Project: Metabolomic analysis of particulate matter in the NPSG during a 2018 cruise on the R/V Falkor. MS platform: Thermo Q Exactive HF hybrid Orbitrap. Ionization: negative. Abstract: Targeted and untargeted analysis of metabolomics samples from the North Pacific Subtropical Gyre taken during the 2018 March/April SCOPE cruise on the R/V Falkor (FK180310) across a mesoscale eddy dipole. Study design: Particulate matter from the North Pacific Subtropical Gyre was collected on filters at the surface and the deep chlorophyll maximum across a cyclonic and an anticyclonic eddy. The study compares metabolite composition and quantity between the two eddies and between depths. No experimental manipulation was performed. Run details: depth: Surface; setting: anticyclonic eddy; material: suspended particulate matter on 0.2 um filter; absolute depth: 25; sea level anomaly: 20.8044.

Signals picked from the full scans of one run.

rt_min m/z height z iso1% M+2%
1.05 80.916 1.4e5 - - -
1.05 299.150 1.1e5 - - -
1.06 61.010 1.8e5 - - -
1.06 60.016 1.2e5 - - -
1.06 345.156 1.1e5 - - -
1.08 149.994 2.5e5 - - -
1.08 355.873 1.7e5 - - -
1.08 182.955 1.4e5 - - -
1.08 548.817 1.2e5 - - -
1.09 134.972 1.3e5 - - -
1.09 495.836 1.2e5 - - -
1.11 331.177 1.1e5 - - -
1.12 82.029 2.6e5 - - -
1.12 114.019 1.3e5 - - -
1.12 111.019 1.0e5 - - -
1.12 526.828 1.0e5 - - -
1.15 391.198 1.7e5 - - -
1.15 336.328 1.5e5 - - -
1.17 275.150 1.1e5 - - -
1.18 568.814 1.4e5 - - -
1.18 215.165 1.0e5 - - -
1.20 111.055 1.7e5 - - -
1.20 103.039 1.4e5 - - -
1.21 229.144 1.5e5 - - -
1.23 60.870 5.2e5 - - -
1.23 111.044 1.2e5 - - -
1.25 80.916 1.4e5 - - -
1.25 157.015 1.4e5 - - -
1.25 227.201 1.2e5 - - -
1.26 61.017 2.6e5 - - -
1.26 185.975 1.1e5 - - -
1.28 138.066 2.1e5 - - -
1.28 78.918 1.0e5 - - -
1.29 83.049 1.6e5 - - -
1.29 303.145 1.5e5 - - -
1.29 168.004 1.3e5 - - -
1.29 373.187 1.0e5 - - -
1.29 247.119 8.7e4 - - -
1.31 121.028 1.3e5 - - -
1.31 263.114 1.2e5 - - -
1.32 665.780 1.2e5 - - -
1.34 114.935 5.9e5 - - -
1.34 182.955 1.3e5 - - -
1.35 305.124 1.6e5 - - -
1.35 181.958 1.0e5 - - -
1.35 101.034 9.5e4 - - -
1.37 93.008 1.3e5 - - -
1.37 146.071 1.3e5 - - -
1.37 97.040 1.2e5 - - -
1.37 185.118 1.1e5 - - -
1.37 142.962 1.0e5 - - -
1.40 84.008 2.0e5 - - -
1.40 124.998 1.4e5 - - -
1.40 299.150 1.1e5 - - -
1.41 60.870 5.8e5 - - -
1.41 125.035 1.2e5 - - -
1.43 287.114 1.2e5 - - -
1.43 257.139 9.8e4 - - -
1.45 76.990 1.5e5 - - -
1.46 60.974 1.6e5 - - -
1.46 172.957 1.6e5 - - -
1.46 685.778 1.2e5 - - -
1.48 559.815 1.5e5 - - -
1.48 278.133 1.2e5 - - -
1.48 301.165 1.0e5 - - -
1.48 200.173 9.6e4 - - -
1.49 99.925 1.5e5 - - -
1.49 150.055 1.0e5 - - -
1.51 227.360 2.1e5 - - -
1.53 121.028 1.3e5 - - -
1.53 243.087 1.1e5 - - -
1.53 227.092 9.5e4 - - -
1.54 247.101 3.6e5 - - -
1.56 227.201 1.5e5 - - -
1.56 263.114 1.2e5 - - -
1.56 101.034 1.1e5 - - -
1.57 144.964 1.8e5 - - -
1.57 665.780 1.2e5 - - -
1.57 163.963 8.9e4 - - -
1.59 293.176 2.8e5 - - -
1.59 718.762 2.0e5 - - -
1.60 331.176 1.3e5 - - -
1.60 548.817 9.5e4 - - -
1.62 68.013 6.1e5 - - -
1.62 82.040 6.0e5 - - -
1.62 65.013 5.9e5 - - -
1.62 82.029 5.7e5 - - -
1.62 105.045 4.6e5 - - -
1.62 65.997 4.1e5 - - -
1.62 121.051 4.1e5 - - -
1.62 150.066 3.6e5 - - -
1.62 163.062 3.5e5 - - -
1.62 107.024 3.5e5 - - -
1.62 186.078 3.4e5 - - -
1.62 66.009 3.3e5 - - -
1.62 110.035 3.0e5 - - -
1.62 95.024 3.0e5 - - -
1.62 124.051 2.3e5 - - -
1.62 108.019 2.3e5 - - -
1.62 114.019 2.2e5 - - -
